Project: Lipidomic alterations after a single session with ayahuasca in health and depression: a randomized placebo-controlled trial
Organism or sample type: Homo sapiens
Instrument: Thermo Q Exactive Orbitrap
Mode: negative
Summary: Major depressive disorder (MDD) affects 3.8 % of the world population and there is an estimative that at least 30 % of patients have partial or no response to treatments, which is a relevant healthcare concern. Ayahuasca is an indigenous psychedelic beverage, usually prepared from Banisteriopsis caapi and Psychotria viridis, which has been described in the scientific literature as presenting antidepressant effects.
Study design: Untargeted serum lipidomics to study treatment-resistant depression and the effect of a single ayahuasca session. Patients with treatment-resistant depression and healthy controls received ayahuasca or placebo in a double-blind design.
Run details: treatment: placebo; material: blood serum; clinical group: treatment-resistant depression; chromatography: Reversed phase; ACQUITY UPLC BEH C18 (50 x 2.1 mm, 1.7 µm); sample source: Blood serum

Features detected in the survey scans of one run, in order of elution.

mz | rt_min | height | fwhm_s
182.989 | 2.13 | 6.2e4 | 22
231.087 | 2.13 | 6.0e4 | 25
229.144 | 2.14 | 8.2e4 | 30
131.061 | 2.14 | 6.6e4 | 89
146.960 | 2.15 | 1.1e5 | 21
475.853 | 2.17 | 9.3e4 | 18
309.205 | 2.19 | 6.5e4 | 5
123.056 | 2.23 | 7.2e4 | 27
147.013 | 2.23 | 6.2e4 | 25
165.019 | 2.24 | 7.7e4 | 72
175.954 | 2.26 | 6.9e4 | 28
255.124 | 2.28 | 7.2e4 | 5
202.026 | 2.28 | 6.0e4 | 22
274.972 | 2.29 | 3.4e5 | 90
293.945 | 2.29 | 8.9e4 | 68
330.902 | 2.30 | 1.6e5 | 12
144.028 | 2.30 | 9.0e4 | 15
408.879 | 2.30 | 6.9e4 | 27
162.940 | 2.30 | 6.9e4 | 11
158.989 | 2.31 | 2.2e5 | 12
330.956 | 2.31 | 1.3e5 | 99
270.935 | 2.31 | 9.9e4 | 13
259.119 | 2.31 | 6.8e4 | 59
403.000 | 2.33 | 8.5e4 | 10
125.900 | 2.33 | 8.2e4 | 13
139.077 | 2.33 | 6.0e4 | 21
217.108 | 2.34 | 7.0e4 | 72
286.951 | 2.35 | 6.2e4 | 12
154.015 | 2.36 | 6.5e4 | 5
146.960 | 2.38 | 1.0e5 | 24
172.950 | 2.39 | 8.2e4 | 24
431.835 | 2.39 | 6.9e4 | 21
307.122 | 2.40 | 1.0e5 | 5
392.851 | 2.44 | 6.5e4 | 35
275.971 | 2.44 | 6.5e4 | 24
467.312 | 2.45 | 1.7e5 | 4
140.973 | 2.45 | 1.5e5 | 19
452.873 | 2.45 | 8.3e4 | 87
349.205 | 2.45 | 7.5e4 | 6
335.220 | 2.46 | 8.0e4 | 5
394.903 | 2.46 | 6.0e4 | 53
334.993 | 2.49 | 8.2e4 | 82
141.026 | 2.49 | 7.4e4 | 53
300.912 | 2.51 | 8.5e4 | 68
470.828 | 2.51 | 7.1e4 | 67
131.035 | 2.51 | 7.1e4 | 67
376.944 | 2.51 | 6.3e4 | 50
141.062 | 2.52 | 1.4e5 | 29
310.956 | 2.52 | 6.2e4 | 45
357.975 | 2.54 | 8.4e4 | 27
333.156 | 2.54 | 6.2e4 | 19
301.078 | 2.55 | 6.9e4 | 45
311.902 | 2.56 | 3.8e5 | 87
154.995 | 2.56 | 6.3e4 | 48
141.011 | 2.57 | 2.7e5 | 17
352.949 | 2.57 | 1.3e5 | 80
146.960 | 2.57 | 1.0e5 | 22
274.879 | 2.57 | 8.5e4 | 74
172.950 | 2.57 | 8.2e4 | 18
313.165 | 2.57 | 7.0e4 | 61
113.024 | 2.57 | 6.1e4 | 59
129.019 | 2.59 | 8.3e4 | 54
387.202 | 2.59 | 7.0e4 | 43
136.017 | 2.59 | 6.5e4 | 51
543.284 | 2.61 | 7.8e4 | 37
444.863 | 2.61 | 6.8e4 | 7
512.838 | 2.62 | 1.5e5 | 54
171.066 | 2.63 | 7.4e4 | 101
385.236 | 2.65 | 8.6e4 | 6
312.899 | 2.66 | 2.7e5 | 155
140.973 | 2.66 | 1.4e5 | 18
173.045 | 2.66 | 7.2e4 | 27
229.108 | 2.66 | 6.4e4 | 10
255.124 | 2.67 | 6.7e4 | 25
416.884 | 2.67 | 6.4e4 | 16
431.228 | 2.67 | 6.3e4 | 56
213.077 | 2.69 | 6.4e4 | 21
572.805 | 2.71 | 1.4e5 | 76
155.008 | 2.71 | 7.0e4 | 9
350.850 | 2.72 | 8.0e4 | 36
259.155 | 2.72 | 6.0e4 | 26
141.011 | 2.73 | 2.6e5 | 17
146.960 | 2.73 | 1.1e5 | 27
205.160 | 2.75 | 3.9e5 | 7
144.028 | 2.75 | 6.7e4 | 25
537.346 | 2.76 | 6.5e4 | 9
357.974 | 2.78 | 6.0e4 | 13
313.898 | 2.81 | 7.6e4 | 7
290.883 | 2.81 | 6.3e4 | 62
306.026 | 2.81 | 6.0e4 | 14
197.118 | 2.81 | 6.0e4 | 21
372.865 | 2.82 | 1.4e5 | 66
122.025 | 2.83 | 6.1e4 | 30
294.888 | 2.85 | 2.4e5 | 87
155.008 | 2.85 | 6.5e4 | 12
293.891 | 2.92 | 3.5e5 | 151
352.857 | 2.92 | 7.6e4 | 56
573.805 | 2.92 | 7.4e4 | 24
345.155 | 2.92 | 6.3e4 | 50
654.808 | 2.93 | 1.0e5 | 17
123.056 | 2.93 | 6.1e4 | 59
452.294 | 2.95 | 6.5e4 | 59
130.087 | 2.95 | 6.1e4 | 15
213.077 | 2.95 | 6.0e4 | 10
231.087 | 2.96 | 6.6e4 | 13
361.236 | 2.97 | 3.8e5 | 7
375.221 | 2.97 | 3.1e5 | 8
435.861 | 2.97 | 1.2e5 | 42
494.828 | 2.97 | 1.0e5 | 73
283.192 | 2.97 | 7.2e4 | 28
537.347 | 2.97 | 6.4e4 | 9
141.011 | 2.98 | 2.6e5 | 14
142.910 | 2.98 | 6.6e4 | 36
375.894 | 2.99 | 1.8e5 | 83
508.813 | 2.99 | 1.2e5 | 58
374.948 | 2.99 | 6.4e4 | 16
628.746 | 2.99 | 6.3e4 | 17
392.851 | 2.99 | 6.2e4 | 39
117.019 | 2.99 | 6.1e4 | 69
430.836 | 3.02 | 1.6e5 | 79
146.960 | 3.02 | 1.3e5 | 18
172.950 | 3.02 | 9.0e4 | 47
367.886 | 3.03 | 6.1e4 | 28
524.278 | 3.04 | 7.0e4 | 6
213.113 | 3.06 | 7.3e4 | 28
376.944 | 3.07 | 6.5e4 | 28
547.863 | 3.08 | 8.8e4 | 11
270.935 | 3.08 | 6.3e4 | 14
315.927 | 3.09 | 3.8e5 | 177
364.928 | 3.09 | 1.1e5 | 119
348.275 | 3.09 | 9.5e4 | 32
227.093 | 3.09 | 6.0e4 | 4
245.103 | 3.09 | 6.0e4 | 31
301.078 | 3.11 | 6.8e4 | 16
357.192 | 3.11 | 6.7e4 | 89
255.124 | 3.11 | 6.2e4 | 15
249.150 | 3.11 | 6.2e4 | 99
315.181 | 3.11 | 6.2e4 | 13
392.906 | 3.12 | 3.4e5 | 157
216.917 | 3.12 | 8.5e4 | 5
169.123 | 3.12 | 6.6e4 | 56
339.140 | 3.13 | 8.2e4 | 3
294.943 | 3.13 | 7.6e4 | 76
347.171 | 3.14 | 2.3e5 | 6
337.143 | 3.14 | 2.0e5 | 7
351.221 | 3.14 | 7.4e4 | 16
116.080 | 3.14 | 6.9e4 | 76
329.249 | 3.17 | 1.5e5 | 10
355.011 | 3.17 | 7.1e4 | 70
290.884 | 3.17 | 6.9e4 | 7
140.972 | 3.18 | 1.3e5 | 20
490.873 | 3.18 | 1.2e5 | 26
229.108 | 3.18 | 6.0e4 | 27
141.011 | 3.20 | 2.4e5 | 11
448.846 | 3.22 | 1.0e5 | 55
401.218 | 3.22 | 8.7e4 | 48
442.980 | 3.23 | 1.3e5 | 26
412.950 | 3.23 | 1.2e5 | 26
217.017 | 3.23 | 1.1e5 | 10
131.061 | 3.23 | 8.7e4 | 13
286.951 | 3.23 | 6.9e4 | 49
310.956 | 3.23 | 6.8e4 | 10
343.176 | 3.23 | 6.6e4 | 10
173.045 | 3.23 | 6.5e4 | 11
444.864 | 3.24 | 8.4e4 | 49
500.278 | 3.24 | 7.9e4 | 6
537.347 | 3.24 | 7.6e4 | 21
382.013 | 3.25 | 1.2e5 | 34
141.062 | 3.25 | 1.2e5 | 19
390.859 | 3.25 | 6.0e4 | 7
550.840 | 3.28 | 9.8e4 | 18
165.041 | 3.28 | 7.3e4 | 77
261.134 | 3.28 | 6.1e4 | 13
141.011 | 3.29 | 2.5e5 | 23
146.960 | 3.29 | 1.2e5 | 19
276.931 | 3.29 | 1.1e5 | 49
547.261 | 3.29 | 8.7e4 | 33
235.921 | 3.29 | 7.2e4 | 61
169.017 | 3.29 | 7.1e4 | 18
203.983 | 3.30 | 1.6e5 | 29
217.090 | 3.30 | 1.5e5 | 15
224.993 | 3.30 | 1.5e5 | 41
146.961 | 3.30 | 8.9e4 | 5
534.820 | 3.30 | 6.5e4 | 4
375.166 | 3.30 | 6.1e4 | 54
472.917 | 3.32 | 1.0e5 | 10
137.036 | 3.32 | 6.4e4 | 7
538.998 | 3.33 | 1.7e5 | 42
431.835 | 3.33 | 8.3e4 | 5
313.238 | 3.33 | 7.2e4 | 5
285.207 | 3.33 | 6.9e4 | 18
136.936 | 3.33 | 6.8e4 | 31
319.034 | 3.33 | 6.6e4 | 4
267.233 | 3.34 | 1.6e5 | 8
221.999 | 3.34 | 1.2e5 | 26
216.986 | 3.34 | 1.0e5 | 13
274.962 | 3.34 | 9.5e4 | 80
468.837 | 3.34 | 9.3e4 | 43
229.108 | 3.34 | 8.6e4 | 7
188.972 | 3.34 | 8.0e4 | 42
376.997 | 3.34 | 6.5e4 | 7
146.919 | 3.34 | 6.1e4 | 25
442.866 | 3.35 | 1.7e5 | 96
155.008 | 3.35 | 6.1e4 | 7
354.925 | 3.37 | 6.2e4 | 15
599.007 | 3.38 | 7.7e4 | 20
279.039 | 3.38 | 7.4e4 | 13
532.981 | 3.39 | 1.6e5 | 30
206.980 | 3.39 | 7.4e4 | 48
379.004 | 3.40 | 3.3e5 | 14
217.012 | 3.40 | 3.2e5 | 53
176.981 | 3.40 | 2.2e5 | 13
201.035 | 3.40 | 1.8e5 | 13
302.999 | 3.40 | 1.6e5 | 31
216.915 | 3.40 | 1.5e5 | 8
188.010 | 3.40 | 1.4e5 | 20
211.931 | 3.40 | 1.2e5 | 25
189.980 | 3.40 | 8.0e4 | 48
354.908 | 3.40 | 7.7e4 | 12
229.045 | 3.40 | 7.6e4 | 49
412.937 | 3.40 | 7.4e4 | 19
153.092 | 3.40 | 6.7e4 | 23
373.898 | 3.41 | 2.7e5 | 106
336.952 | 3.41 | 1.9e5 | 29
380.005 | 3.41 | 1.4e5 | 12
316.913 | 3.41 | 8.4e4 | 14
418.954 | 3.41 | 8.1e4 | 24
225.149 | 3.41 | 7.2e4 | 52
167.071 | 3.41 | 6.5e4 | 73
287.911 | 3.43 | 3.4e5 | 157
285.026 | 3.43 | 3.1e5 | 22
366.886 | 3.43 | 2.7e5 | 122
330.947 | 3.43 | 1.5e5 | 45
428.915 | 3.43 | 1.5e5 | 26
378.985 | 3.43 | 1.4e5 | 27
309.032 | 3.43 | 1.1e5 | 11
194.982 | 3.43 | 8.8e4 | 24
318.037 | 3.43 | 8.0e4 | 40
368.903 | 3.43 | 6.6e4 | 18
174.992 | 3.44 | 2.6e5 | 32
268.901 | 3.44 | 2.3e5 | 161
344.999 | 3.44 | 2.1e5 | 18
344.038 | 3.44 | 1.2e5 | 14
353.929 | 3.44 | 1.1e5 | 21
159.015 | 3.44 | 9.3e4 | 23
345.155 | 3.44 | 8.3e4 | 20
470.885 | 3.44 | 7.8e4 | 46
259.155 | 3.44 | 6.8e4 | 23
257.946 | 3.44 | 6.4e4 | 9
216.994 | 3.45 | 3.5e5 | 23
284.030 | 3.45 | 3.5e5 | 26
441.018 | 3.45 | 2.9e5 | 18
390.914 | 3.45 | 2.7e5 | 38
330.893 | 3.45 | 2.7e5 | 49
400.998 | 3.45 | 2.4e5 | 28
216.989 | 3.45 | 2.0e5 | 21
269.013 | 3.45 | 2.0e5 | 18
189.007 | 3.45 | 1.7e5 | 12
408.869 | 3.45 | 1.6e5 | 41
392.893 | 3.45 | 1.3e5 | 15
345.034 | 3.45 | 1.3e5 | 7
523.021 | 3.45 | 1.2e5 | 8
347.878 | 3.45 | 9.8e4 | 102
443.015 | 3.45 | 7.9e4 | 11
178.951 | 3.45 | 7.7e4 | 23
218.043 | 3.45 | 6.8e4 | 7
394.981 | 3.46 | 3.8e5 | 18
318.995 | 3.46 | 3.3e5 | 23
476.984 | 3.46 | 2.7e5 | 18
343.037 | 3.46 | 2.7e5 | 13
365.032 | 3.46 | 2.5e5 | 19
204.026 | 3.46 | 2.3e5 | 19
314.980 | 3.46 | 2.1e5 | 43
217.087 | 3.46 | 2.1e5 | 13
270.899 | 3.46 | 1.2e5 | 65
194.928 | 3.46 | 1.1e5 | 45
237.950 | 3.46 | 1.1e5 | 80
178.978 | 3.46 | 8.8e4 | 25
450.881 | 3.46 | 7.2e4 | 29
352.948 | 3.46 | 6.1e4 | 7
314.916 | 3.47 | 3.2e5 | 22
517.004 | 3.47 | 2.0e5 | 14
295.920 | 3.47 | 2.0e5 | 128
222.976 | 3.47 | 1.3e5 | 23
219.999 | 3.47 | 1.2e5 | 21
424.856 | 3.47 | 1.1e5 | 64
271.925 | 3.47 | 1.1e5 | 27
568.948 | 3.47 | 9.2e4 | 26
510.918 | 3.47 | 7.9e4 | 15
401.218 | 3.47 | 7.1e4 | 7
157.994 | 3.47 | 6.6e4 | 14
360.977 | 3.49 | 2.5e5 | 39
217.090 | 3.49 | 1.7e5 | 12
217.017 | 3.49 | 1.6e5 | 12
434.932 | 3.49 | 1.3e5 | 37
157.036 | 3.49 | 1.2e5 | 19
457.998 | 3.49 | 1.0e5 | 30
425.040 | 3.49 | 7.5e4 | 7
172.106 | 3.49 | 6.9e4 | 16
219.978 | 3.50 | 2.2e5 | 43
209.934 | 3.50 | 2.0e5 | 111
216.989 | 3.50 | 1.8e5 | 36
236.953 | 3.50 | 1.4e5 | 68
301.011 | 3.50 | 1.1e5 | 61
188.005 | 3.50 | 7.0e4 | 7
272.923 | 3.50 | 6.8e4 | 10
203.991 | 3.51 | 1.8e5 | 56
614.984 | 3.51 | 1.4e5 | 27
442.020 | 3.51 | 9.8e4 | 18
285.207 | 3.51 | 8.7e4 | 7
253.144 | 3.51 | 7.0e4 | 19
264.946 | 3.52 | 1.9e5 | 57
155.108 | 3.52 | 7.6e4 | 85
223.798 | 3.52 | 7.4e4 | 15
401.999 | 3.52 | 6.7e4 | 8
146.960 | 3.54 | 1.1e5 | 12
257.103 | 3.54 | 6.4e4 | 9
216.918 | 3.55 | 1.8e5 | 34
336.894 | 3.56 | 1.6e5 | 40
550.840 | 3.56 | 8.4e4 | 28
351.221 | 3.56 | 7.7e4 | 5
227.129 | 3.56 | 7.6e4 | 46
136.863 | 3.56 | 6.9e4 | 12
346.879 | 3.57 | 4.0e5 | 146
190.895 | 3.57 | 1.3e5 | 82
401.218 | 3.57 | 7.9e4 | 3
315.935 | 3.57 | 6.0e4 | 4
248.080 | 3.58 | 1.1e5 | 7
125.900 | 3.58 | 1.0e5 | 25
172.950 | 3.58 | 6.6e4 | 5
365.889 | 3.60 | 1.3e5 | 99
316.925 | 3.60 | 8.2e4 | 4
255.124 | 3.60 | 7.6e4 | 9
354.926 | 3.60 | 7.2e4 | 5
251.148 | 3.61 | 7.6e4 | 55
129.019 | 3.61 | 7.4e4 | 17
141.011 | 3.62 | 2.3e5 | 13
412.895 | 3.62 | 1.8e5 | 55
278.001 | 3.63 | 2.7e5 | 175
305.249 | 3.63 | 2.0e5 | 5
433.955 | 3.63 | 1.6e5 | 23
452.294 | 3.63 | 7.4e4 | 15
149.009 | 3.65 | 7.1e4 | 26
494.828 | 3.66 | 7.4e4 | 10
363.203 | 3.66 | 6.6e4 | 13
293.946 | 3.67 | 8.6e4 | 47
114.936 | 3.67 | 7.0e4 | 4
173.045 | 3.68 | 7.3e4 | 32
123.056 | 3.69 | 6.7e4 | 18
258.916 | 3.69 | 6.7e4 | 21
401.218 | 3.71 | 6.5e4 | 6
414.873 | 3.72 | 9.1e4 | 80
172.950 | 3.72 | 7.0e4 | 7
469.885 | 3.73 | 2.9e5 | 103
216.920 | 3.73 | 1.1e5 | 9
444.864 | 3.73 | 8.8e4 | 11
173.104 | 3.73 | 7.2e4 | 37
197.020 | 3.73 | 6.1e4 | 13
141.011 | 3.74 | 2.2e5 | 19
201.016 | 3.74 | 9.2e4 | 17
406.936 | 3.74 | 8.2e4 | 84
316.925 | 3.74 | 7.3e4 | 9
157.994 | 3.74 | 7.1e4 | 22
313.165 | 3.76 | 7.2e4 | 21
376.944 | 3.77 | 6.0e4 | 21
385.970 | 3.78 | 1.5e5 | 93
543.297 | 3.78 | 9.0e4 | 4
122.025 | 3.78 | 6.7e4 | 9
467.312 | 3.79 | 2.1e5 | 10
254.907 | 3.79 | 6.8e4 | 11
334.993 | 3.79 | 6.5e4 | 20
334.897 | 3.80 | 2.7e5 | 141
451.875 | 3.80 | 1.2e5 | 51
178.963 | 3.80 | 1.1e5 | 59
345.155 | 3.80 | 8.2e4 | 10
127.076 | 3.80 | 7.4e4 | 20
216.986 | 3.80 | 6.9e4 | 8
403.197 | 3.80 | 6.1e4 | 10
280.236 | 3.82 | 7.3e4 | 20
274.879 | 3.82 | 6.7e4 | 27
376.891 | 3.83 | 7.8e4 | 66
146.960 | 3.84 | 1.1e5 | 21
169.123 | 3.84 | 6.7e4 | 8
301.166 | 3.84 | 6.3e4 | 9
412.874 | 3.86 | 1.3e5 | 45
452.874 | 3.86 | 7.0e4 | 29
257.103 | 3.86 | 6.5e4 | 36
352.949 | 3.88 | 8.6e4 | 58
294.943 | 3.88 | 6.7e4 | 4
140.972 | 3.89 | 1.2e5 | 26
169.017 | 3.90 | 7.1e4 | 37
448.846 | 3.91 | 8.9e4 | 49
256.919 | 3.93 | 1.4e5 | 136
290.906 | 3.93 | 9.2e4 | 88
332.884 | 3.94 | 8.7e4 | 109
470.885 | 3.94 | 7.6e4 | 28
415.234 | 3.94 | 7.2e4 | 54
413.222 | 3.95 | 1.8e5 | 7
393.904 | 3.95 | 1.7e5 | 30
348.876 | 3.96 | 2.0e5 | 92
